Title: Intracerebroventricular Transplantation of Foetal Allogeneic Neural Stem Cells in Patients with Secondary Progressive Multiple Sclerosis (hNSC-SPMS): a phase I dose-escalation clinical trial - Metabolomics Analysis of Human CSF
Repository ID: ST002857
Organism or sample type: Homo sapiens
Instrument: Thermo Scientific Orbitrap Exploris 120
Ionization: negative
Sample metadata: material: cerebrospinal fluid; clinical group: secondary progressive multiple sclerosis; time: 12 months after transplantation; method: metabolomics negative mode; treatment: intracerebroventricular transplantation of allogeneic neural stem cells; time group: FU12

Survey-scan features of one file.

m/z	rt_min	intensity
136.892	3.69	1.1e6
316.074	3.69	1.1e6
243.053	3.69	1.1e6
315.058	3.69	4.5e5
447.064	3.69	4.4e5
156.945	3.69	4.2e5
573.127	3.69	4.0e5
617.482	3.69	2.5e5
781.094	3.69	2.3e5
576.161	3.69	2.2e5
132.900	3.69	1.8e5
721.147	3.69	1.5e5
159.939	3.69	1.0e6
299.099	3.69	9.9e5
373.045	3.69	7.8e5
241.039	3.69	7.8e5
299.026	3.69	7.4e5
511.359	3.69	6.1e5
226.062	3.69	4.3e5
521.083	3.69	4.1e5
227.022	3.69	3.9e5
802.196	3.69	3.4e5
468.289	3.69	2.7e5
211.046	3.69	2.6e5
93.001	3.69	2.5e5
389.076	3.69	2.4e5
702.597	3.69	2.4e5
846.203	3.69	2.2e5
173.025	3.69	2.2e5
677.550	3.69	2.1e5
237.099	3.69	1.5e5
423.074	3.69	1.3e5
74.991	3.70	6.9e5
365.164	3.70	4.9e5
277.051	3.70	4.1e5
443.242	3.70	3.7e5
247.044	3.70	2.9e5
611.384	3.70	2.4e5
169.034	3.70	2.3e5
847.203	3.70	2.1e5
953.123	3.70	1.7e5
137.892	3.70	1.5e5
800.196	3.70	5.4e5
321.063	3.70	4.8e5
74.990	3.70	2.8e5
112.955	3.70	1.9e5
746.118	3.70	1.7e5
421.148	3.70	1.6e5
317.072	3.71	3.7e5
597.173	3.71	2.8e5
371.139	3.71	2.2e5
93.021	3.71	1.5e5
467.287	3.71	6.7e5
801.198	3.71	5.4e5
248.080	3.71	3.5e5
808.193	3.71	2.9e5
465.110	3.71	2.3e5
371.066	3.71	1.7e5
535.413	3.71	1.7e5
582.159	3.71	1.3e5
677.104	3.72	2.2e5
366.222	3.72	1.7e5
433.066	3.72	1.4e5
445.239	3.72	1.1e5
748.148	3.72	1.4e6
118.933	3.72	7.7e5
655.123	3.72	5.9e5
523.062	3.72	3.7e5
167.045	3.72	3.1e5
299.081	3.72	2.9e5
655.068	3.72	2.7e5
641.107	3.72	1.7e5
159.942	3.73	2.7e5
587.339	3.73	2.1e5
393.278	3.73	1.9e5
581.050	3.73	1.5e5
883.082	3.73	1.2e5
879.085	3.73	7.9e5
824.145	3.73	5.7e5
745.118	3.73	4.5e5
826.143	3.73	2.7e5
761.150	3.74	4.7e5
929.133	3.74	1.9e5
509.064	3.74	1.9e5
599.060	3.74	1.7e5
753.103	3.74	1.5e5
821.116	3.74	7.2e5
403.306	3.74	3.9e5
858.094	3.74	2.4e5
375.042	3.74	1.9e5
163.040	3.74	1.4e5
720.150	3.74	1.2e5
507.122	3.75	9.0e5
893.156	3.75	6.7e5
859.091	3.75	3.1e5
329.288	3.75	2.6e5
857.093	3.75	2.5e5
731.066	3.75	1.9e5
407.265	3.75	1.6e5
447.081	3.75	1.5e5
536.406	3.75	1.3e5
932.130	3.75	1.2e5
669.299	3.75	9.1e4
473.385	3.75	5.1e5
593.373	3.75	4.7e5
520.394	3.75	3.1e5
129.056	3.75	3.1e5
285.083	3.75	3.1e5
225.008	3.75	2.7e5
112.988	3.75	2.5e5
902.522	3.75	2.5e5
174.887	3.75	2.4e5
581.140	3.75	2.2e5
343.171	3.75	2.0e5
535.098	3.75	1.7e5
448.064	3.75	1.7e5
648.128	3.75	1.7e5
582.142	3.75	1.4e5
170.007	3.75	1.3e5
729.178	3.75	1.2e5
269.249	3.75	1.1e5
516.391	3.75	1.1e5
173.046	3.75	7.7e4
128.035	3.76	1.0e6
593.122	3.76	6.7e5
417.340	3.76	6.1e5
803.107	3.76	5.1e5
87.009	3.76	4.5e5
510.365	3.76	4.1e5
701.594	3.76	3.4e5
425.185	3.76	3.3e5
449.294	3.76	3.0e5
140.986	3.76	1.8e5
453.271	3.76	1.8e5
656.160	3.76	1.7e5
686.115	3.76	1.7e5
117.056	3.76	1.5e5
403.325	3.76	1.5e5
306.197	3.76	1.5e5
300.044	3.76	1.2e5
819.136	3.76	1.2e5
131.035	3.76	1.1e5
411.170	3.76	1.1e5
547.422	3.76	1.0e5
871.626	3.76	1.0e5
222.121	3.76	9.9e4
231.087	3.76	9.8e4
102.020	3.76	9.2e4
219.087	3.76	8.4e4
316.080	3.76	7.7e4
215.092	3.76	7.7e4
357.014	3.76	7.2e4
103.040	3.76	1.1e6
103.004	3.76	2.9e5
166.994	3.76	2.6e5
253.217	3.76	2.4e5
94.981	3.76	2.3e5
117.019	3.76	2.1e5
256.846	3.76	2.0e5
115.040	3.76	1.9e5
241.217	3.76	1.7e5
185.043	3.76	1.6e5
607.202	3.76	1.6e5
116.035	3.76	1.5e5
519.104	3.76	1.3e5
954.124	3.76	1.2e5
216.063	3.76	1.2e5
341.109	3.76	1.2e5
371.120	3.76	1.1e5
403.289	3.76	1.1e5
198.932	3.76	1.0e5
187.061	3.76	1.0e5
171.066	3.76	9.9e4
300.102	3.76	8.4e4
72.993	3.76	8.4e4
203.056	3.76	8.1e4
118.970	3.76	8.1e4
521.137	3.77	1.3e6
445.085	3.77	6.1e5
281.249	3.77	2.5e5
116.972	3.77	2.4e5
121.030	3.77	2.0e5
75.009	3.77	1.6e5
241.075	3.77	1.5e5
803.161	3.77	1.3e5
743.194	3.77	1.2e5
404.310	3.77	1.1e5
897.153	3.77	9.9e4
524.134	3.77	9.3e4
536.381	3.77	9.0e4
818.159	3.77	8.4e4
926.610	3.77	8.2e4
519.391	3.77	1.1e6
351.203	3.77	5.5e5
830.592	3.77	5.4e5
160.936	3.77	4.0e5
655.159	3.77	3.5e5
669.175	3.77	3.3e5
179.035	3.77	2.8e5
221.800	3.77	2.8e5
820.563	3.77	2.7e5
685.115	3.77	2.2e5
147.947	3.77	2.0e5
377.290	3.77	2.0e5
871.690	3.77	1.9e5
169.834	3.77	1.9e5
843.659	3.77	1.8e5
617.231	3.77	1.7e5
595.120	3.77	1.7e5
683.172	3.77	1.7e5
92.928	3.77	1.6e5
311.099	3.77	1.4e5
94.925	3.77	1.4e5
818.592	3.77	1.3e5
870.623	3.77	1.3e5
161.914	3.77	1.2e5
792.576	3.77	1.1e5
806.592	3.77	8.9e4
805.616	3.77	8.1e4
167.837	3.77	2.8e5
223.798	3.77	2.7e5
820.607	3.77	2.6e5
869.675	3.77	2.3e5
212.835	3.77	1.7e5
159.066	3.77	1.5e5
214.833	3.77	1.2e5
657.157	3.77	1.2e5
855.660	3.77	8.6e4
103.957	3.77	8.3e4
857.675	3.77	7.2e4
173.082	3.78	2.4e5
145.051	3.78	2.0e5
187.098	3.78	2.4e5
136.863	3.78	1.5e5
208.935	3.78	1.3e5
225.796	3.78	1.3e5
247.843	3.78	7.3e4
245.845	3.78	6.2e4
210.931	3.79	6.4e4
224.804	3.79	6.3e4
201.026	3.79	1.1e6
234.976	3.79	6.8e5
217.003	3.79	5.3e5
235.974	3.79	4.1e5
236.971	3.79	2.7e5
146.966	3.79	2.5e5
187.010	3.79	2.2e5
174.002	3.79	1.6e5
143.071	3.79	1.4e5
202.026	3.79	1.4e5
305.023	3.79	1.3e5
102.957	3.79	1.3e5
171.028	3.79	1.2e5
119.947	3.79	1.1e5
202.987	3.79	1.1e5
283.029	3.79	9.9e4
209.004	3.79	8.6e4
157.012	3.79	7.0e4
142.975	3.79	6.9e4
156.991	3.80	3.6e5
272.883	3.80	2.5e5
149.061	3.80	2.1e5
269.212	3.80	1.7e5
196.901	3.80	5.5e5
171.103	3.80	3.4e5
185.118	3.80	1.7e5
162.931	3.80	9.9e4
197.901	3.80	9.4e4
198.897	3.81	9.9e5
103.004	3.81	9.4e5
118.924	3.81	6.9e5
176.949	3.81	2.8e5
122.970	3.81	2.5e5
523.133	3.81	2.5e5
274.879	3.81	2.3e5
360.839	3.81	1.6e5
242.176	3.81	1.3e5
297.244	3.81	9.0e4
174.954	3.81	8.6e4
199.134	3.81	8.0e4
100.968	3.81	7.7e4
516.956	3.81	7.2e4
96.960	3.81	1.2e6
98.972	3.81	1.0e6
278.870	3.81	4.4e5
180.941	3.81	3.3e5
96.976	3.81	2.2e5
156.997	3.81	1.6e5
122.072	3.81	1.6e5
213.150	3.81	1.5e5
158.993	3.81	1.5e5
161.914	3.81	1.2e5
311.169	3.81	1.2e5
436.821	3.81	1.2e5
416.814	3.81	1.1e5
223.082	3.81	9.5e4
238.892	3.81	8.8e4
202.929	3.81	8.2e4
216.909	3.81	7.1e4
392.824	3.81	6.9e4
136.892	3.82	1.3e6
178.945	3.82	4.9e5
135.895	3.82	4.9e5
356.847	3.82	2.2e5
143.108	3.82	1.2e5
196.885	3.82	1.0e5
240.908	3.82	9.9e4
320.881	3.82	8.4e4
292.900	3.82	8.4e4
256.922	3.82	7.4e4
372.863	3.82	7.4e4
244.939	3.82	7.4e4
325.184	3.82	7.0e4
236.878	3.82	6.7e4
340.796	3.82	2.8e5
352.856	3.82	2.7e5
236.916	3.82	2.5e5
238.912	3.82	2.5e5
132.900	3.82	2.0e5
137.892	3.82	1.8e5
337.797	3.82	1.5e5
334.797	3.82	1.5e5
316.890	3.82	1.3e5
290.903	3.82	1.2e5
336.796	3.82	9.9e4
339.796	3.82	9.0e4
575.103	3.82	8.4e4
258.918	3.82	7.0e4
173.009	3.82	6.9e4
317.922	3.82	6.6e4
257.176	3.82	5.3e5
157.123	3.82	3.7e5
88.988	3.82	2.6e5
65.015	3.83	8.4e5
240.871	3.83	3.2e5
238.870	3.83	2.6e5
237.871	3.83	2.3e5
338.795	3.83	1.6e5
239.871	3.83	1.5e5
158.893	3.83	9.1e4
255.197	3.83	7.3e4
143.916	3.83	7.1e4
171.139	3.83	4.4e5
130.931	3.83	4.1e5
234.872	3.83	2.3e5
159.894	3.83	1.6e5
160.893	3.83	1.6e5
236.871	3.83	1.5e5
242.873	3.83	1.3e5
172.958	3.84	2.3e5
271.228	3.84	1.2e5
132.929	3.84	1.9e5
185.155	3.84	1.1e5
205.867	3.84	7.8e4
114.936	3.85	5.6e5
339.003	3.85	1.1e5
149.945	3.85	9.2e4
203.869	3.85	8.2e4
154.947	3.85	7.0e4
116.934	3.86	2.3e5
118.927	3.86	2.2e5
192.911	3.86	2.6e5
199.170	3.86	1.8e5
176.895	3.86	9.4e4
350.861	3.86	7.3e4
195.906	3.87	8.0e5
213.186	3.87	1.0e5
222.937	3.88	6.5e4
272.883	3.89	5.6e5
383.190	3.89	3.3e5
225.186	3.89	1.3e5
273.883	3.89	1.2e5
379.252	3.89	6.3e4
329.270	3.89	1.4e5
227.202	3.91	2.5e5
167.038	3.91	1.7e5
389.077	3.91	8.1e4
302.917	3.91	6.2e4
103.040	3.92	2.9e5
196.904	3.93	7.0e4
239.202	3.93	6.1e4
93.021	3.94	1.2e5
78.959	3.94	8.6e4
133.014	3.95	6.3e4
161.100	3.98	1.3e5
149.010	3.98	2.1e5
167.038	3.98	1.5e5
264.952	3.98	6.1e4
96.970	3.99	3.6e5
174.887	3.99	7.8e4
191.020	4.01	3.2e5
294.831	4.01	2.5e5
216.854	4.02	6.4e5
196.895	4.02	7.1e4
214.859	4.02	7.3e4
256.846	4.03	2.8e5
257.846	4.03	7.1e4
236.887	4.03	6.2e4
217.854	4.04	1.4e5
272.820	4.05	6.5e4
